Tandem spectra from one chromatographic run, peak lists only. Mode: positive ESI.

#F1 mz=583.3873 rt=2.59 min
163.1116 ... 2
203.1481 ... 3
219.1739 ... 100
297.1187 ... 1
395.0918 ... 3
510.2899 ... 1
527.1824 ... 5
583.3863 ... 70

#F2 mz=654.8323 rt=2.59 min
337.0236 ... 5
393.0868 ... 5
469.1172 ... 3
525.1801 ... 16
526.1818 ... 3
581.2413 ... 54
582.2452 ... 13
637.3034 ... 100
638.3085 ... 43
654.8311 ... 1

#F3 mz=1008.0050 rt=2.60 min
88.0786 ... 2
88.1131 ... 3
525.1730 ... 2
526.1649 ... 2
581.2435 ... 17
582.2272 ... 4
582.2511 ... 4
637.3031 ... 100
638.3047 ... 43
639.3182 ... 1
643.3034 ... 7
654.3387 ... 18
655.3314 ... 14
659.2833 ... 5
660.2966 ... 1
724.3748 ... 50
724.4047 ... 23
725.3854 ... 29
725.4180 ... 6
736.4008 ... 11
947.5180 ... 4
1008.0150 ... 29

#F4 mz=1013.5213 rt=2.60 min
100.1127 ... 3
525.1791 ... 2
581.2417 ... 11
637.3027 ... 99
638.3088 ... 3
654.3302 ... 23
736.4073 ... 100
737.4058 ... 4
974.9263 ... 6
1013.5155 ... 36

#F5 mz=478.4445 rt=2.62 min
88.0751 ... 3
88.0829 ... 19
88.1121 ... 100
337.2720 ... 19
395.2510 ... 13
418.1880 ... 52
425.3344 ... 21
460.1819 ... 22
460.3875 ... 44
461.2664 ... 22
478.4462 ... 78

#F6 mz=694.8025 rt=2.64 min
59.0620 ... 16
100.1130 ... 100
261.2264 ... 4
263.2423 ... 4
279.2316 ... 19
297.2408 ... 5
378.3416 ... 7
525.1811 ... 5
559.4631 ... 5
577.4695 ... 7
579.5316 ... 59
581.2397 ... 39
595.5090 ... 14
637.3051 ... 79
638.3049 ... 8
654.3252 ... 22
656.2803 ... 24
686.2808 ... 14
694.8010 ... 47

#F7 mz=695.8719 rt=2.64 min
59.0636 ... 7
100.1127 ... 8
279.2366 ... 1
337.0213 ... 2
393.0846 ... 2
469.1161 ... 1
470.1230 ... 1
525.1866 ... 5
526.1810 ... 4
581.2409 ... 34
582.2435 ... 23
635.4531 ... 3
636.2862 ... 1
637.3052 ... 100
638.3062 ... 81
639.3030 ... 3
654.3291 ... 35
654.3743 ... 2
655.3342 ... 29
657.2866 ... 3
687.2943 ... 3
695.8658 ... 7

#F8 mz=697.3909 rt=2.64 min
337.0234 ... 1
393.0883 ... 2
525.1793 ... 8
581.2435 ... 34
637.3055 ... 100
638.3129 ... 2

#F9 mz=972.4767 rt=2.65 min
525.1772 ... 1
581.2413 ... 13
637.3055 ... 100
638.3111 ... 4
654.3311 ... 29
655.3311 ... 1
972.4778 ... 23

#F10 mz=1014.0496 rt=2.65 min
100.1128 ... 4
525.1752 ... 1
581.2426 ... 10
582.2474 ... 3
637.3044 ... 100
638.3090 ... 46
639.3298 ... 1
654.3321 ... 24
655.3384 ... 11
736.4109 ... 91
737.4131 ... 59
738.4229 ... 2
975.4436 ... 3

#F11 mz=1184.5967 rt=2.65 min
119.0868 ... 3
263.1269 ... 2
307.1180 ... 2
397.2014 ... 6
411.1815 ... 3
531.2741 ... 100
548.2997 ... 9
581.2345 ... 1
637.3024 ... 18
654.3340 ... 5
1184.5981 ... 54

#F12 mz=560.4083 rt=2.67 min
71.0872 ... 3
100.1099 ... 7
125.0945 ... 12
127.1126 ... 9
171.1015 ... 14
201.1515 ... 5
227.1277 ... 51
229.1876 ... 5
355.2827 ... 71
371.2410 ... 61
371.2736 ... 5
381.2746 ... 5
399.2704 ... 82
431.3907 ... 7
501.3022 ... 5
506.4632 ... 2
525.3767 ... 100
542.4500 ... 6
560.4100 ... 93

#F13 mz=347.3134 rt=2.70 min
84.0796 ... 9
89.0622 ... 34
98.9846 ... 36
99.0481 ... 6
101.1166 ... 6
133.0677 ... 9
133.0846 ... 6
139.0118 ... 5
141.1358 ... 7
151.0970 ... 45
174.9898 ... 8
180.1249 ... 11
181.0505 ... 5
182.9804 ... 8
226.9652 ... 21
245.9326 ... 9
252.0034 ... 16
262.1615 ... 10
263.1279 ... 13
263.1474 ... 10
264.1431 ... 11
264.1741 ... 19
288.1714 ... 13
305.1969 ... 14
329.2832 ... 7
330.0024 ... 55
330.0181 ... 10
347.3103 ... 100

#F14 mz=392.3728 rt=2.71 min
57.0751 ... 2
84.0829 ... 2
88.1114 ... 1
89.0614 ... 1
100.1162 ... 3
101.1046 ... 1
114.1364 ... 1
127.0848 ... 1
149.0237 ... 42
150.0273 ... 16
151.0975 ... 9
167.0365 ... 4
168.0349 ... 4
271.9406 ... 12
279.1600 ... 2
280.1655 ... 7
293.1898 ... 1
309.1111 ... 2
309.1637 ... 7
310.1818 ... 2
331.9946 ... 1
332.1656 ... 2
347.3189 ... 5
351.2448 ... 1
357.2910 ... 2
375.2121 ... 2
375.2976 ... 2
392.3737 ... 100

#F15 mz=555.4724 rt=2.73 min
59.0632 ... 19
88.1116 ... 1
100.1115 ... 2
177.1106 ... 1
327.1956 ... 1
420.1969 ... 1
421.1889 ... 3
495.3606 ... 3
519.3422 ... 1
519.4338 ... 2
537.2537 ... 1
537.3698 ... 1
537.4438 ... 1
538.4262 ... 1
538.4517 ... 1
555.4714 ... 100

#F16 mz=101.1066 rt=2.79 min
53.0403 ... 1
53.0449 ... 2
54.0104 ... 2
54.0454 ... 5
55.0573 ... 45
56.0611 ... 100
59.0633 ... 36
60.0486 ... 3
83.0869 ... 11
84.0910 ... 100
84.1172 ... 7

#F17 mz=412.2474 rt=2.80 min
55.0594 ... 2
83.0854 ... 3
88.1150 ... 2
100.1134 ... 100
131.0840 ... 2
133.0629 ... 2
149.0232 ... 2
325.2819 ... 6
412.2490 ... 94

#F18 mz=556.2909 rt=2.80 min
100.1129 ... 3
107.0486 ... 2
131.0887 ... 2
141.0694 ... 1
159.0806 ... 18
175.0159 ... 5
231.0765 ... 3
231.0869 ... 2
253.1238 ... 4
287.1375 ... 1
371.2285 ... 3
483.1884 ... 10
539.2538 ... 100
556.2852 ... 19

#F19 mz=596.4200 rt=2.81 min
83.0875 ... 2
95.0874 ... 2
100.1141 ... 25
137.0613 ... 18
141.0176 ... 4
163.1475 ... 5
181.1607 ... 5
194.0709 ... 5
199.1694 ... 6
217.1709 ... 4
217.1823 ... 7
279.2268 ... 8
280.2382 ... 8
320.1867 ... 2
320.1981 ... 3
403.3563 ... 71
405.3684 ... 6
468.3553 ... 14
518.3547 ... 3
525.4661 ... 7
538.3906 ... 5
543.3702 ... 22
543.4620 ... 5
543.4850 ... 14
561.4880 ... 81
578.4864 ... 18
579.5020 ... 23
596.4169 ... 100

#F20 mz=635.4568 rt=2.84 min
59.0635 ... 2
337.2023 ... 3
355.2133 ... 24
553.2595 ... 1
617.4357 ... 1
633.4569 ... 1
635.4560 ... 100

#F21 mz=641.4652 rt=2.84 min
100.1128 ... 1
102.1297 ... 1
111.0910 ... 2
343.2058 ... 1
361.2324 ... 18
578.4839 ... 1
581.3549 ... 1
596.4973 ... 1
624.3453 ... 1
641.4678 ... 100

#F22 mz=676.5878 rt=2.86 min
83.0875 ... 1
100.1125 ... 16
101.1158 ... 1
184.0729 ... 2
279.2314 ... 2
378.3395 ... 2
467.1726 ... 1
541.4584 ... 1
557.1635 ... 1
559.4652 ... 2
577.4883 ... 4
616.1727 ... 9
616.4118 ... 1
616.4394 ... 2
640.4632 ... 1
676.5845 ... 100

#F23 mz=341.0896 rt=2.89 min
51.0294 ... 1
84.0860 ... 1
98.9775 ... 2
100.1141 ... 5
152.0647 ... 7
160.9893 ... 1
165.0652 ... 3
165.0716 ... 1
166.0735 ... 2
167.0858 ... 2
228.0931 ... 6
229.0384 ... 16
233.0318 ... 3
247.0650 ... 2
265.0615 ... 3
280.9265 ... 10
281.2545 ... 2
296.8712 ... 3
296.9539 ... 1
341.0935 ... 100

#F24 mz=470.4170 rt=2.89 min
81.0723 ... 3
83.0869 ... 5
87.0443 ... 4
88.0791 ... 10
100.1130 ... 74
101.1166 ... 3
105.0739 ... 10
143.1533 ... 4
167.1356 ... 4
207.2100 ... 3
285.1867 ... 7
309.2089 ... 16
350.1995 ... 8
369.2387 ... 19
371.2048 ... 4
371.3640 ... 12
383.3242 ... 8
393.2416 ... 4
399.3553 ... 15
407.3793 ... 20
411.2524 ... 4
417.3327 ... 2
417.3722 ... 100
426.2897 ... 7
435.3776 ... 77
453.3586 ... 16
453.3883 ... 13
453.4277 ... 2

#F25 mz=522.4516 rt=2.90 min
88.1154 ... 6
100.1125 ... 15
104.1043 ... 4
123.1181 ... 3
159.1189 ... 3
163.1142 ... 3
184.0708 ... 21
240.2257 ... 4
339.2903 ... 9
379.2770 ... 7
385.3050 ... 4
389.3372 ... 3
393.3032 ... 11
423.2230 ... 3
435.2747 ... 4
439.2318 ... 6
445.4001 ... 3
451.3803 ... 3
468.3891 ... 3
469.3997 ... 33
486.4002 ... 4
487.4132 ... 44
504.3379 ... 6
504.3943 ... 3
504.4190 ... 5
505.3887 ... 3
505.4220 ... 100
522.4485 ... 80

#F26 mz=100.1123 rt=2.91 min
53.0423 ... 4
55.0583 ... 100
83.0883 ... 72
100.1148 ... 59

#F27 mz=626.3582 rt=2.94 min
88.0735 ... 4
88.0832 ... 2
88.1129 ... 10
100.1174 ... 1
159.0788 ... 3
167.0665 ... 7
223.0712 ... 3
433.3658 ... 40
483.1898 ... 2
527.1049 ... 5
527.3253 ... 2
539.2510 ... 7
563.3486 ... 6
566.3240 ... 2
609.3999 ... 8
609.4982 ... 6
626.3604 ... 100

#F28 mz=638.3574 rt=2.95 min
83.0876 ... 2
100.1133 ... 16
101.1157 ... 1
159.0798 ... 2
184.0625 ... 1
184.0730 ... 2
355.2171 ... 1
405.2053 ... 1
469.1139 ... 2
470.1156 ... 1
483.1929 ... 2
526.1757 ... 3
539.2325 ... 2
539.2562 ... 2
539.2789 ... 2
553.2526 ... 3
578.0898 ... 1
578.1815 ... 2
578.2816 ... 1
578.3240 ... 1
578.3647 ... 3
581.2569 ... 1
582.2408 ... 10
582.2748 ... 1
594.2595 ... 1
603.5248 ... 2
621.3088 ... 3
638.3549 ... 100

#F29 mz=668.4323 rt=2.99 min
59.0632 ... 14
100.1147 ... 5
595.2643 ... 12
623.3675 ... 6
651.3085 ... 23
668.4384 ... 100

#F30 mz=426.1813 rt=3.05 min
83.0891 ... 2
100.1131 ... 100
426.1836 ... 79

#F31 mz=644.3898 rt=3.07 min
89.0581 ... 6
100.1144 ... 8
119.0857 ... 8
133.0920 ... 6
177.1127 ... 5
228.9956 ... 5
263.1267 ... 4
264.2486 ... 5
265.1694 ... 2
281.2366 ... 6
364.2073 ... 2
371.2319 ... 3
379.1106 ... 1
411.2060 ... 5
415.2520 ... 3
435.1674 ... 28
459.2599 ... 4
459.2865 ... 17
545.2741 ... 17
545.2964 ... 23
545.3860 ... 3
581.3235 ... 3
584.1258 ... 2
584.3697 ... 1
608.4482 ... 3
609.4337 ... 5
627.4647 ... 10
644.3887 ... 100

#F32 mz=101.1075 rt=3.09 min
53.0443 ... 4
54.0448 ... 7
55.0579 ... 51
55.0681 ... 7
56.0613 ... 95
59.0628 ... 57
60.0477 ... 6
83.0874 ... 17
84.0913 ... 100

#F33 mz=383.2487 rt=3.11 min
193.1287 ... 1
323.2256 ... 100
324.2303 ... 2
341.2353 ... 3
383.2534 ... 25

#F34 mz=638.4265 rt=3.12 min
59.0633 ... 13
100.1172 ... 1
294.2153 ... 1
363.1732 ... 2
406.1844 ... 1
419.2244 ... 1
475.2966 ... 3
581.2346 ... 1
581.2686 ... 1
582.2242 ... 1
582.2474 ... 1
582.2726 ... 4
593.3605 ... 3
621.3041 ... 1
621.3253 ... 2
638.4268 ... 100

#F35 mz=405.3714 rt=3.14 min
59.0622 ... 1
59.0714 ... 1
67.0536 ... 2
95.0894 ... 2
109.0998 ... 3
123.1168 ... 4
173.1321 ... 2
179.1779 ... 2
222.1234 ... 3
239.1492 ... 1
261.1498 ... 2
279.2222 ... 1
293.2494 ... 5
322.2052 ... 11
323.2256 ... 21
323.2503 ... 1
327.2874 ... 4
345.1778 ... 4
345.2175 ... 5
345.2290 ... 3
345.3037 ... 4
387.3232 ... 1
387.3398 ... 1
405.3720 ... 100

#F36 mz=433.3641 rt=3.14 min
59.0638 ... 1
88.0789 ... 1
100.1146 ... 1
119.0885 ... 2
120.0826 ... 1
126.0976 ... 1
136.0854 ... 1
177.1057 ... 1
197.0767 ... 1
224.1072 ... 1
299.2589 ... 2
350.1807 ... 3
367.2781 ... 4
373.2904 ... 12
391.2008 ... 1
415.3280 ... 1
415.3542 ... 5
416.2230 ... 5
433.3655 ... 100

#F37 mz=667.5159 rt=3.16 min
88.0773 ... 1
309.2097 ... 20
323.2256 ... 23
327.2288 ... 1
353.2421 ... 1
383.2435 ... 4
607.4928 ... 15
667.5145 ... 100

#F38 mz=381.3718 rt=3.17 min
84.0858 ... 11
100.1098 ... 6
127.0877 ... 34
189.1657 ... 8
209.1881 ... 9
321.1924 ... 11
323.2189 ... 43
323.2411 ... 49
345.3441 ... 11
363.3709 ... 57
381.3712 ... 100

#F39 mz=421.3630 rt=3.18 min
57.0734 ... 1
113.0023 ... 4
143.1556 ... 2
169.0268 ... 13
253.1233 ... 1
257.0037 ... 1
309.2065 ... 1
321.1354 ... 2
322.3115 ... 1
326.0432 ... 2
338.1754 ... 2
338.1989 ... 3
339.2042 ... 8
380.2349 ... 2
404.1429 ... 2
421.3636 ... 100

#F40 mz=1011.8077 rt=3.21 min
309.2078 ... 3
383.2486 ... 3
401.2653 ... 1
635.4985 ... 1
653.5341 ... 1
667.5165 ... 82
727.4697 ... 4
727.5298 ... 8
727.5566 ... 3
951.6237 ... 3
951.7142 ... 1
951.7787 ... 2
1011.8033 ... 100

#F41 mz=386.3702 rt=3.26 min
59.0634 ... 74
74.0989 ... 9
81.0699 ... 4
83.0874 ... 4
88.0777 ... 2
88.1136 ... 3
95.0872 ... 5
100.1136 ... 24
121.1017 ... 3
163.1487 ... 3
173.1331 ... 6
175.1477 ... 5
181.1579 ... 2
227.1666 ... 3
228.1970 ... 7
244.1904 ... 5
287.1639 ... 3
287.1890 ... 3
313.1190 ... 2
325.3302 ... 9
326.1701 ... 3
327.0756 ... 6
341.0907 ... 7
351.3602 ... 3
369.1284 ... 11
369.2186 ... 2
369.2939 ... 5
386.3748 ... 100

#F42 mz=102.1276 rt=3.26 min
56.0584 ... 1
57.0743 ... 2
58.0676 ... 7
60.0480 ... 54
60.0842 ... 17
72.0831 ... 1
74.0996 ... 5
84.0876 ... 1
102.1300 ... 100

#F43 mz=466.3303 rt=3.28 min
88.1149 ... 10
100.1153 ... 31
169.0194 ... 100
169.0288 ... 93
258.0461 ... 16
365.2155 ... 20
421.2712 ... 63
421.2809 ... 42
448.2433 ... 22
448.3778 ... 65
449.1073 ... 22
449.1312 ... 22

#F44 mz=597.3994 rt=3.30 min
153.0923 ... 2
203.1410 ... 3
219.1743 ... 100
279.2379 ... 1
281.2497 ... 17
299.2574 ... 1
317.2791 ... 2
319.2209 ... 8
496.2068 ... 1
524.3156 ... 3
535.1998 ... 3
544.4839 ... 6
553.2277 ... 3
561.4879 ... 2
562.4874 ... 22
562.5087 ... 8
579.5010 ... 5
580.3825 ... 10
580.4897 ... 4
580.5030 ... 8
597.4041 ... 90

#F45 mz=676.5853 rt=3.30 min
83.0882 ... 1
100.1137 ... 17
279.2276 ... 1
286.3058 ... 1
513.4617 ... 1
538.3275 ... 1
557.1678 ... 1
559.4728 ... 3
559.4886 ... 1
577.4894 ... 5
577.5372 ... 1
580.3235 ... 1
616.1761 ... 10
616.4221 ... 1
616.4423 ... 4
676.5867 ... 100

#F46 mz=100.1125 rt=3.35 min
53.0423 ... 4
55.0579 ... 100
83.0879 ... 78
100.1145 ... 61

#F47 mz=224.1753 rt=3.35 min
84.0787 ... 7
107.9644 ... 15
122.0693 ... 8
123.0197 ... 3
123.0606 ... 16
141.0986 ... 8
150.0327 ... 12
164.1236 ... 23
182.0925 ... 24
182.1251 ... 50
182.1648 ... 13
207.1193 ... 10
224.1774 ... 100

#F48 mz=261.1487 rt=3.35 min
98.9760 ... 100
99.9797 ... 21
100.1148 ... 13
139.9985 ... 4
140.0068 ... 5
140.9913 ... 3
141.0048 ... 20
157.0168 ... 3
158.9951 ... 17
159.0303 ... 11
160.0375 ... 20
201.0688 ... 5

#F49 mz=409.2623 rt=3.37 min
57.0697 ... 6
83.0903 ... 2
113.1358 ... 3
124.0378 ... 3
149.0224 ... 100
150.0203 ... 15
150.0313 ... 15
167.0319 ... 43
168.0371 ... 13
197.1342 ... 14
280.1628 ... 8
348.9956 ... 19
349.2339 ... 12
349.2454 ... 36
392.2705 ... 25
392.2919 ... 61
409.2593 ... 30

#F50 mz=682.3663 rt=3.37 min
59.0630 ... 3
100.1129 ... 1
119.0841 ... 1
353.1831 ... 3
525.2211 ... 1
531.2583 ... 1
531.2831 ... 1
581.2763 ... 5
583.4219 ... 2
597.4009 ... 1
637.2906 ... 2
637.3418 ... 18
665.3336 ... 1
665.3537 ... 2
682.3564 ... 100

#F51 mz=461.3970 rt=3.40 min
59.0642 ... 60
84.0798 ... 2
100.1096 ... 6
101.1154 ... 10
370.2504 ... 8
377.2163 ... 8
378.2148 ... 19
401.2215 ... 16
443.3738 ... 17
443.4014 ... 8
461.3947 ... 100

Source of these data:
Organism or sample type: Homo sapiens
Clinical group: healthy control
Material: plasma
Treatment: rest
Method: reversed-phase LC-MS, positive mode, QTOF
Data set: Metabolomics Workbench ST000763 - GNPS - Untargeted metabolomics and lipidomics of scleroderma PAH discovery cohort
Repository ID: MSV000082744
